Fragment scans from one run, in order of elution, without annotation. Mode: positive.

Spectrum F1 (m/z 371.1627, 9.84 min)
mz, intensity
67.965, 41
90.977, 64
91.058, 69
349.267, 54
371.165, 100

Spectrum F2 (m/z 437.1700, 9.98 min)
mz, intensity
53.009, 5
90.977, 22
157.119, 6
168.866, 6
197.849, 6
220.937, 6
303.122, 9
437.173, 100

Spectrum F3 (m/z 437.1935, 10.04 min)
mz, intensity
90.977, 40
92.044, 21
108.023, 20
285.698, 21
412.718, 27
437.197, 100

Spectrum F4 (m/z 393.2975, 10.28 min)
mz, intensity
121.928, 65
156.059, 71
204.935, 90
232.929, 100
267.988, 65
286.728, 63
300.196, 67
341.842, 75
353.240, 66
393.301, 99

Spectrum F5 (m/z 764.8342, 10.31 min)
mz, intensity
90.978, 23
158.965, 4
180.794, 4
220.935, 43
226.954, 7
233.763, 4
241.995, 4
270.291, 4
271.095, 5
288.922, 100
384.665, 4
418.886, 5
595.252, 5
623.798, 4

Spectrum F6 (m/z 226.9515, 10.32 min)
mz, intensity
55.938, 3
58.357, 3
60.665, 3
90.977, 100
93.847, 3
100.637, 3
101.743, 3
102.657, 3
114.507, 3
135.484, 3
143.260, 3
171.598, 3
173.517, 18
173.527, 29
190.557, 3
191.093, 3

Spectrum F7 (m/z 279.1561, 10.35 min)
mz, intensity
80.949, 15
84.960, 28
149.024, 100
158.928, 21
175.909, 3
176.940, 11
182.010, 2
186.924, 10
194.944, 2
201.039, 3
201.048, 14
203.905, 3
204.935, 13
214.919, 3
219.057, 54
220.062, 3
232.930, 10

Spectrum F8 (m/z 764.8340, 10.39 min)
mz, intensity
79.992, 4
89.888, 4
90.975, 3
90.977, 20
91.861, 3
129.831, 4
146.941, 3
150.996, 3
158.965, 7
185.915, 4
209.001, 4
220.935, 35
229.917, 3
288.922, 100
290.047, 3
310.025, 4
310.789, 4
455.703, 4
500.019, 5
527.783, 4
527.827, 4
599.702, 4

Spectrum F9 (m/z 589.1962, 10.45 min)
mz, intensity
56.973, 5
90.977, 18
191.925, 5
220.936, 6
326.909, 4
412.775, 4
418.469, 4
424.521, 4
443.690, 4
480.765, 4
589.197, 100

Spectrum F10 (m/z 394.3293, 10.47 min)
mz, intensity
82.936, 73
123.022, 76
134.098, 100
232.931, 96
244.986, 79
274.076, 76
284.804, 71
288.124, 79
305.285, 79
394.328, 97

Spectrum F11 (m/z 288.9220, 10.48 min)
mz, intensity
54.560, 2
59.654, 2
84.960, 3
90.977, 100
100.566, 3
106.730, 2
109.486, 2
166.582, 2
173.517, 11
173.527, 18
178.864, 3

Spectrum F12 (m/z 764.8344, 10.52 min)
mz, intensity
68.963, 4
83.926, 4
88.877, 4
90.978, 27
113.850, 4
122.891, 4
141.855, 5
220.935, 46
288.922, 100
514.847, 4
672.844, 5

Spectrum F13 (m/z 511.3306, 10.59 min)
mz, intensity
90.977, 8
167.002, 3
185.012, 39
199.027, 3
203.023, 100
217.038, 9
220.935, 2
221.034, 28
325.169, 27
326.172, 2
343.179, 87
344.183, 7
357.195, 6
361.190, 9

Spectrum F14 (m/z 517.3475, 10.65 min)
mz, intensity
87.017, 3
90.977, 22
185.918, 4
233.288, 3
309.205, 7
425.669, 4
449.360, 100
450.368, 6
484.329, 5

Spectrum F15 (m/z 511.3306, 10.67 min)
mz, intensity
90.977, 5
185.012, 34
203.023, 100
217.038, 7
221.033, 26
325.169, 26
343.179, 78
344.184, 6
357.195, 6
361.189, 9

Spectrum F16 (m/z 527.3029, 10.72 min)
mz, intensity
53.041, 7
90.977, 11
156.996, 15
175.007, 11
184.991, 9
203.001, 19
215.040, 65
218.995, 100
233.053, 32
246.990, 61
257.196, 7
292.717, 7
324.962, 8
361.972, 7

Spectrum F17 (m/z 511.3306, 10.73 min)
mz, intensity
90.977, 9
185.012, 34
203.023, 100
217.038, 8
221.033, 33
235.049, 2
325.169, 25
343.179, 93
344.183, 6
357.194, 7
361.190, 10

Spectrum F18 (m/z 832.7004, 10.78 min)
mz, intensity
90.977, 10
154.975, 2
220.936, 9
288.922, 36
360.324, 100
361.330, 5
362.062, 3
406.330, 65
449.365, 3
449.930, 3
529.773, 3
574.933, 3
756.845, 3

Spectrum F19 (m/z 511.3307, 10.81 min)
mz, intensity
90.977, 10
141.023, 3
167.002, 2
175.996, 2
185.012, 33
203.023, 100
217.041, 10
220.936, 5
221.034, 25
294.883, 2
325.170, 23
343.179, 67
344.185, 4
357.196, 7
361.192, 8
432.208, 2
463.733, 2
487.928, 2

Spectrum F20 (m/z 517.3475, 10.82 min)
mz, intensity
51.922, 9
69.038, 8
90.977, 38
94.020, 7
108.921, 7
108.949, 7
114.955, 8
143.985, 8
158.965, 12
309.206, 11
320.168, 9
449.360, 100
450.363, 11

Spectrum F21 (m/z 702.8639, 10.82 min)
mz, intensity
56.017, 6
73.882, 6
83.894, 6
90.110, 5
90.977, 34
99.943, 7
138.928, 5
158.964, 43
166.134, 6
168.799, 6
198.942, 7
226.890, 6
226.952, 100
248.737, 5
288.924, 7
339.021, 6
431.174, 14

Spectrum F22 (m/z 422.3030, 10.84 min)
mz, intensity
73.003, 13
82.946, 14
90.977, 19
132.106, 11
183.994, 11
226.855, 11
304.214, 11
376.290, 80
394.301, 100

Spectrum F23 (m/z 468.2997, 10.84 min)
mz, intensity
58.088, 3
62.966, 3
162.839, 4
257.749, 3
297.798, 4
328.977, 3
345.177, 3
376.289, 55
394.299, 100
395.304, 6
422.299, 16

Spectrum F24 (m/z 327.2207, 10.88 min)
mz, intensity
106.045, 7
117.159, 7
157.014, 6
216.995, 6
271.270, 6
295.197, 31
313.205, 100

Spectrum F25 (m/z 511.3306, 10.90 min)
mz, intensity
87.966, 5
90.977, 37
96.052, 4
133.961, 5
185.014, 29
203.023, 100
216.902, 5
218.129, 6
220.936, 11
221.033, 36
262.879, 5
307.354, 6
325.171, 22
343.179, 87
361.193, 6
406.892, 5
412.079, 5
489.518, 5

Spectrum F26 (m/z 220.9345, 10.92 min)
mz, intensity
58.927, 5
61.712, 5
69.324, 5
70.423, 5
84.961, 28
90.977, 41
105.473, 5
173.523, 100

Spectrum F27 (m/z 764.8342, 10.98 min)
mz, intensity
57.002, 4
74.072, 4
82.905, 4
90.977, 21
146.117, 4
202.857, 4
220.935, 44
234.141, 4
248.170, 4
288.922, 100
350.894, 4
571.602, 5
624.659, 4

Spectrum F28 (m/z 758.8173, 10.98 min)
mz, intensity
90.977, 43
106.013, 7
158.965, 9
163.134, 7
220.935, 56
287.797, 9
288.923, 54
350.893, 100
395.071, 9
418.885, 10
532.593, 9
666.134, 9
726.007, 10

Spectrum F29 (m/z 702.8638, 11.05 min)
mz, intensity
54.983, 4
69.901, 4
77.934, 5
90.977, 41
96.922, 4
120.149, 4
121.846, 5
158.964, 51
212.957, 4
226.952, 100
288.924, 8
314.150, 4
332.089, 5
442.357, 5
521.916, 4
667.365, 5

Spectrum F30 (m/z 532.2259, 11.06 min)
mz, intensity
84.047, 6
94.043, 7
95.086, 8
111.117, 7
117.032, 8
231.809, 7
248.798, 7
261.191, 8
354.078, 7
358.308, 100
360.328, 30
376.323, 13
404.315, 7

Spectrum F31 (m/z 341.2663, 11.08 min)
mz, intensity
55.918, 4
80.948, 9
82.033, 4
88.077, 19
90.977, 30
92.130, 4
102.092, 9
290.849, 4
300.942, 4
309.909, 4
324.762, 4
341.266, 100

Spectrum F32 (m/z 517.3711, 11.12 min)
mz, intensity
89.898, 1
90.977, 2
158.965, 1
194.008, 1
276.305, 1
449.363, 1
462.106, 1
510.861, 1
517.372, 100

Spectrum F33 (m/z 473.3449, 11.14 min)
mz, intensity
90.977, 2
144.053, 1
148.964, 1
174.169, 1
190.920, 1
240.876, 1
259.213, 1
282.799, 1
286.695, 1
320.014, 1
343.135, 4
473.345, 100

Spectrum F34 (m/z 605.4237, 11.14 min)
mz, intensity
69.970, 2
90.977, 4
157.006, 2
235.243, 2
237.080, 2
358.909, 2
360.844, 2
535.313, 2
563.351, 2
605.424, 100

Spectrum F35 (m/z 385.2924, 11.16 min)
mz, intensity
141.023, 3
167.002, 2
185.012, 14
199.028, 15
203.023, 7
217.039, 100
218.042, 7
231.054, 8
235.049, 23
385.293, 90

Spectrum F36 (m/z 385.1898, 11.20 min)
mz, intensity
53.033, 3
90.977, 4
94.973, 3
95.086, 3
185.013, 13
199.030, 19
203.024, 5
217.039, 100
234.985, 3
235.049, 24
249.312, 4

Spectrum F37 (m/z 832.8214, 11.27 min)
mz, intensity
80.042, 4
90.977, 15
211.893, 4
220.936, 27
226.953, 17
288.922, 100
529.675, 4
707.802, 4
723.755, 4

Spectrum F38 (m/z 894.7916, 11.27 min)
mz, intensity
79.943, 13
84.993, 14
90.977, 29
209.990, 15
220.935, 22
288.923, 100
350.896, 63
384.163, 18
418.884, 56
597.501, 17
606.632, 14

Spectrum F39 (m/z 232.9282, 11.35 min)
mz, intensity
58.411, 4
72.778, 4
84.960, 34
99.333, 5
111.207, 4
112.130, 4
115.777, 4
142.192, 5
148.269, 4
173.520, 100
173.530, 15
204.596, 4

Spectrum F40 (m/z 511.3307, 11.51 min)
mz, intensity
90.977, 14
146.913, 5
181.191, 5
185.014, 29
203.023, 100
220.936, 8
221.035, 29
262.159, 5
303.728, 5
325.172, 23
343.179, 76
350.871, 5
361.191, 6

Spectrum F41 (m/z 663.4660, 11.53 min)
mz, intensity
62.070, 3
90.991, 3
103.031, 2
136.818, 2
185.089, 3
213.123, 3
220.935, 3
240.976, 3
265.266, 3
308.110, 2
335.783, 3
495.270, 3
663.466, 100

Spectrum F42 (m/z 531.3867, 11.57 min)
mz, intensity
59.043, 2
104.920, 2
106.047, 2
119.125, 2
160.077, 1
192.827, 1
201.880, 2
349.785, 2
384.200, 2
472.227, 2
531.387, 100

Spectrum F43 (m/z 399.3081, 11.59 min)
mz, intensity
90.977, 3
132.062, 3
305.271, 3
321.213, 14
339.224, 14
370.147, 3
399.309, 100

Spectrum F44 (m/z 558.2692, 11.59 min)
mz, intensity
76.948, 5
90.977, 100
139.055, 6
151.999, 6
220.936, 19
338.847, 6
350.986, 7
394.304, 7
418.234, 6
433.936, 6
468.806, 6

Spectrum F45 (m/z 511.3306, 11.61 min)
mz, intensity
62.891, 7
65.934, 9
83.964, 7
90.977, 39
101.080, 7
145.828, 9
185.014, 37
203.023, 100
217.040, 8
218.970, 8
220.936, 11
221.035, 27
325.172, 15
326.121, 7
343.180, 87
373.880, 7
384.102, 7
393.996, 7
434.997, 7
468.261, 8
488.320, 9

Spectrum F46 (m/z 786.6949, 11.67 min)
mz, intensity
51.901, 18
90.977, 24
328.271, 19
335.175, 22
449.364, 100
628.272, 20
633.592, 22
653.874, 23
766.695, 22

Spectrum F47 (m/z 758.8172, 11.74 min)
mz, intensity
59.047, 25
63.899, 24
90.977, 31
149.978, 25
150.932, 23
166.157, 27
288.924, 100
295.208, 23
302.278, 24
312.875, 30
350.895, 95
384.395, 28
618.108, 24

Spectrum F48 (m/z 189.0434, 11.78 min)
mz, intensity
57.687, 4
64.230, 4
72.220, 4
74.647, 4
84.960, 100
92.950, 6
94.784, 5
104.278, 6
152.369, 4
173.518, 16
173.527, 12
183.011, 4

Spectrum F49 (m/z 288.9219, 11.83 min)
mz, intensity
58.373, 6
69.515, 6
76.399, 6
79.753, 6
84.961, 13
85.421, 6
87.451, 6
90.977, 100
91.795, 6
167.703, 7
173.519, 13
173.527, 12
214.516, 6
284.862, 7

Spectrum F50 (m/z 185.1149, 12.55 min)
mz, intensity
88.953, 79
107.956, 49
116.049, 39
116.973, 94
117.980, 100
135.031, 47
138.065, 52
151.854, 42
152.010, 46
156.883, 45
164.199, 39
173.115, 44

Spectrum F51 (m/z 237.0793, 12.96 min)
mz, intensity
63.911, 20
91.088, 18
105.009, 22
107.070, 18
125.061, 21
146.035, 18
160.000, 19
180.954, 20
223.053, 16
223.065, 100
237.081, 33

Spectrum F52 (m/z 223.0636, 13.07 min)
mz, intensity
55.330, 9
57.155, 9
60.149, 10
60.674, 9
61.127, 9
67.403, 8
71.996, 8
72.045, 8
74.772, 8
83.394, 9
105.263, 9
112.344, 9
118.186, 9
128.373, 9
166.261, 9
173.524, 100

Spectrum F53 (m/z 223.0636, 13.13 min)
mz, intensity
131.978, 94
135.140, 78
147.905, 87
149.024, 86
162.021, 70
209.013, 100
210.056, 69

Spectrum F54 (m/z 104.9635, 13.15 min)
mz, intensity
50.858, 4
54.533, 5
69.856, 5
85.814, 5
86.379, 5
90.512, 4
90.948, 10
91.058, 100
92.139, 4
95.050, 18
96.577, 4

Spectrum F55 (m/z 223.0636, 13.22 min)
mz, intensity
57.868, 15
63.426, 15
64.236, 14
69.602, 13
141.193, 14
142.911, 14
156.392, 15
173.521, 100

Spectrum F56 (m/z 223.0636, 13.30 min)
mz, intensity
121.886, 63
145.891, 68
150.162, 54
158.845, 62
209.012, 100

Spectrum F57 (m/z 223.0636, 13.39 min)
mz, intensity
50.101, 17
52.383, 20
56.089, 19
67.783, 14
68.216, 17
69.015, 17
72.342, 15
78.163, 16
116.905, 18
151.634, 17
173.520, 100
194.619, 18
209.013, 25

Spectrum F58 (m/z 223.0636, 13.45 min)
mz, intensity
50.081, 14
51.185, 17
55.880, 16
56.195, 14
58.127, 14
61.660, 16
66.251, 16
101.325, 16
114.488, 17
136.380, 18
141.602, 15
158.427, 15
173.520, 100
176.235, 15
177.623, 15
178.433, 18
209.013, 22

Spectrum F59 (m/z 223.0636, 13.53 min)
mz, intensity
72.085, 9
77.221, 11
97.804, 12
144.571, 11
173.517, 24
173.526, 100
193.713, 13
209.013, 18

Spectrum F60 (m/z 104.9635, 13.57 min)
mz, intensity
81.001, 14
82.079, 4
90.948, 17
91.058, 100
93.037, 10
95.017, 19
95.050, 5
96.996, 23
103.055, 4

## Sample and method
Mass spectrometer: Thermo Fusion
Material: metabolite standards
Run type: standard
Study: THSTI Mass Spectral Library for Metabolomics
